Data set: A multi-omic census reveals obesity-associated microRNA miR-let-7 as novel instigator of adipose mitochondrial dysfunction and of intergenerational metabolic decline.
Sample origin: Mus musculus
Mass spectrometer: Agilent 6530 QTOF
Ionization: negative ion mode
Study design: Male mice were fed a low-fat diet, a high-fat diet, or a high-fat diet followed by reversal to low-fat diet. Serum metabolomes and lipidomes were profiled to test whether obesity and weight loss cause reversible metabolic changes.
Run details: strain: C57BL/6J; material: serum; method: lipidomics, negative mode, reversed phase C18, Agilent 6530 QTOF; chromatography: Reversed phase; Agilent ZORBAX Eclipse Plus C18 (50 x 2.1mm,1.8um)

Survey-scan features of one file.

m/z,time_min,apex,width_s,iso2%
226.981,13.61,1.5e3,25,-
159.076,13.62,2.8e3,9,-
422.125,13.62,1.4e3,4,-
939.006,13.62,1.1e3,8,-
775.009,13.62,1.6e3,10,-
174.003,13.62,1.1e3,5,-
327.110,13.63,1.4e3,6,-
171.093,13.63,1.1e3,7,-
225.994,13.64,2.0e3,9,-
732.998,13.64,1.5e3,25,-
410.313,13.64,1.3e3,30,-
384.174,13.65,1.3e3,16,-
404.988,13.65,1.1e3,4,-
991.002,13.65,1.1e3,17,-
169.061,13.66,1.3e3,5,-
456.995,13.67,1.5e3,7,-
389.290,13.67,1.4e3,55,-
384.934,13.68,2.9e3,4,-
276.992,13.68,2.5e3,56,-
529.033,13.68,2.1e3,7,-
1062.012,13.68,1.8e3,7,-
255.012,13.68,1.7e3,4,-
1648.994,13.68,1.7e3,7,-
531.010,13.68,1.4e3,13,-
657.017,13.68,1.2e3,43,-
270.092,13.68,1.2e3,4,-
983.997,13.68,1.1e3,8,-
965.996,13.68,1.1e3,9,-
792.859,13.69,3.2e3,7,-
233.029,13.69,2.4e3,6,-
1040.028,13.69,2.2e3,4,-
1080.987,13.69,1.7e3,46,-
363.139,13.69,1.1e3,6,-
1045.026,13.69,1.1e3,5,-
238.998,13.70,1.4e3,8,-
814.995,13.70,1.4e3,31,-
568.993,13.70,1.3e3,27,-
859.012,13.70,1.2e3,13,-
520.907,13.71,3.2e3,7,-
301.003,13.71,1.7e3,3,-
